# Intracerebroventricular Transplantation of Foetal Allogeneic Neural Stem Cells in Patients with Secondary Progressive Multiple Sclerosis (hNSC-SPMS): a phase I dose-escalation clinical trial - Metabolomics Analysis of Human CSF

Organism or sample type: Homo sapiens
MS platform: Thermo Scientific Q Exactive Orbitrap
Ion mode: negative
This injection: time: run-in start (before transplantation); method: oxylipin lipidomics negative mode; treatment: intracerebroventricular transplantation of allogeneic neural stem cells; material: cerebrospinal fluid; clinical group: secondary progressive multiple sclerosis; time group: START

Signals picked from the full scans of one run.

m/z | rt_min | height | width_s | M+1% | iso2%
153.0577 | 4.04 | 2.6e4 | 3 | - | -
313.6577 | 4.04 | 2.4e5 | 3 | 28 | -
413.0030 | 4.04 | 9.4e4 | 4 | 40 | 36
645.1307 | 4.04 | 2.4e4 | 21 | - | -
389.2549 | 4.05 | 2.8e4 | 4 | - | -
430.3172 | 4.05 | 2.3e4 | 5 | - | -
427.2854 | 4.05 | 2.3e4 | 1 | - | -
374.0635 | 4.05 | 2.1e4 | 4 | - | -
170.1178 | 4.05 | 2.0e4 | 2 | - | -
437.2906 | 4.06 | 3.0e4 | 1 | - | -
373.2599 | 4.06 | 2.9e4 | 1 | - | -
391.2844 | 4.06 | 2.3e4 | 1 | - | -
487.0176 | 4.06 | 2.0e4 | 1 | - | -
495.0490 | 4.07 | 3.0e5 | 2 | 31 | 23
449.0433 | 4.07 | 1.5e5 | 2 | 44 | 30
283.1377 | 4.07 | 5.5e4 | 4 | - | -
485.0200 | 4.07 | 4.3e4 | 2 | - | -
541.0367 | 4.07 | 2.4e4 | 2 | - | -
500.0907 | 4.07 | 2.3e4 | 20 | - | -
385.0815 | 4.07 | 2.9e4 | 2 | - | -
239.4453 | 4.08 | 2.8e4 | 6 | - | -
573.1093 | 4.09 | 2.4e4 | 20 | - | -
371.2441 | 4.10 | 5.9e4 | 3 | - | -
277.1810 | 4.10 | 5.1e4 | 2 | - | -
315.1810 | 4.10 | 4.7e4 | 3 | - | -
365.0348 | 4.10 | 2.1e4 | 4 | - | -
239.1650 | 4.10 | 2.1e4 | 7 | - | -
425.0535 | 4.10 | 1.3e5 | 4 | 25 | 48
215.1649 | 4.10 | 1.1e5 | 4 | 14 | -
569.1715 | 4.10 | 7.0e4 | 2 | - | -
209.0123 | 4.10 | 5.0e4 | 2 | - | -
211.1701 | 4.10 | 2.1e4 | 4 | - | -
301.0233 | 4.11 | 3.1e5 | 4 | - | -
431.0328 | 4.11 | 2.3e5 | 6 | - | -
419.0510 | 4.11 | 1.5e5 | 2 | 28 | 19
255.1602 | 4.11 | 1.4e5 | 3 | 14 | -
315.0217 | 4.11 | 8.9e4 | 3 | - | -
747.3758 | 4.11 | 8.9e4 | 4 | 46 | -
367.0140 | 4.11 | 5.0e4 | 4 | - | -
323.1476 | 4.11 | 3.5e4 | 3 | - | -
285.2073 | 4.12 | 1.4e5 | 3 | 13 | -
433.0298 | 4.12 | 5.3e4 | 4 | - | -
247.1702 | 4.12 | 5.1e4 | 2 | - | -
309.2071 | 4.12 | 4.5e4 | 2 | - | -
249.9782 | 4.12 | 3.9e4 | 19 | - | -
307.1894 | 4.12 | 2.6e4 | 3 | - | -
329.0735 | 4.12 | 4.2e4 | 4 | - | -
391.2856 | 4.13 | 1.7e5 | 2 | 25 | -
525.0415 | 4.13 | 5.2e4 | 2 | 38 | 29
447.3115 | 4.13 | 2.5e4 | 2 | - | -
459.2733 | 4.13 | 2.5e4 | 2 | - | -
431.3179 | 4.14 | 4.9e4 | 3 | 36 | -
289.9369 | 4.14 | 3.7e4 | 20 | - | -
300.2182 | 4.14 | 3.4e4 | 4 | - | -
127.0379 | 4.14 | 2.9e4 | 22 | - | -
477.3229 | 4.14 | 2.2e4 | 3 | - | -
202.9390 | 4.14 | 2.1e4 | 19 | - | -
412.3072 | 4.14 | 7.0e4 | 2 | 39 | -
393.1511 | 4.14 | 6.7e4 | 2 | - | -
315.1345 | 4.14 | 3.4e4 | 2 | - | -
387.1340 | 4.14 | 3.2e4 | 2 | - | -
571.1122 | 4.14 | 3.0e4 | 18 | - | -
487.2600 | 4.14 | 2.2e4 | 2 | - | -
283.2282 | 4.14 | 2.1e4 | 10 | - | -
317.1065 | 4.14 | 2.0e4 | 4 | - | -
475.3066 | 4.15 | 1.8e5 | 2 | 26 | -
497.2888 | 4.15 | 1.2e5 | 2 | 28 | -
277.1445 | 4.15 | 9.9e4 | 2 | - | -
311.0631 | 4.15 | 5.4e4 | 6 | 19 | -
465.2774 | 4.15 | 4.1e4 | 2 | - | -
575.0701 | 4.16 | 2.1e4 | 7 | - | -
323.1862 | 4.16 | 2.7e4 | 3 | - | -
387.2391 | 4.17 | 6.6e4 | 2 | - | -
513.0593 | 4.18 | 2.8e5 | 2 | 42 | 27
304.9645 | 4.18 | 2.0e5 | 2 | - | -
423.0096 | 4.18 | 1.9e5 | 2 | 26 | 19
232.9244 | 4.18 | 8.3e4 | 2 | - | -
495.0491 | 4.18 | 7.3e4 | 3 | 40 | 29
557.0858 | 4.18 | 7.0e4 | 2 | 45 | -
627.0370 | 4.18 | 6.0e4 | 2 | 62 | 35
512.9786 | 4.18 | 5.3e4 | 2 | 32 | -
350.9699 | 4.18 | 4.7e4 | 2 | - | -
332.2446 | 4.18 | 4.7e4 | 2 | - | -
434.9625 | 4.18 | 4.6e4 | 2 | - | -
347.0114 | 4.18 | 4.2e4 | 2 | - | -
305.9634 | 4.18 | 4.0e4 | 2 | - | -
274.9720 | 4.18 | 3.6e4 | 2 | - | -
507.0277 | 4.18 | 3.6e4 | 3 | 34 | -
530.0499 | 4.18 | 3.3e4 | 2 | - | -
375.1460 | 4.18 | 2.5e4 | 2 | - | -
581.0477 | 4.18 | 2.3e4 | 2 | - | -
489.0176 | 4.18 | 2.1e4 | 2 | - | -
380.9969 | 4.18 | 2.0e4 | 2 | - | -
204.9399 | 4.18 | 2.6e4 | 20 | - | -
199.1697 | 4.18 | 2.0e4 | 3 | - | -
271.2281 | 4.20 | 1.5e5 | 9 | 20 | -
507.2236 | 4.20 | 6.9e4 | 2 | - | -
795.3757 | 4.20 | 2.6e4 | 4 | 55 | -
385.3075 | 4.20 | 2.5e4 | 2 | - | -
391.2703 | 4.21 | 2.3e4 | 2 | - | -
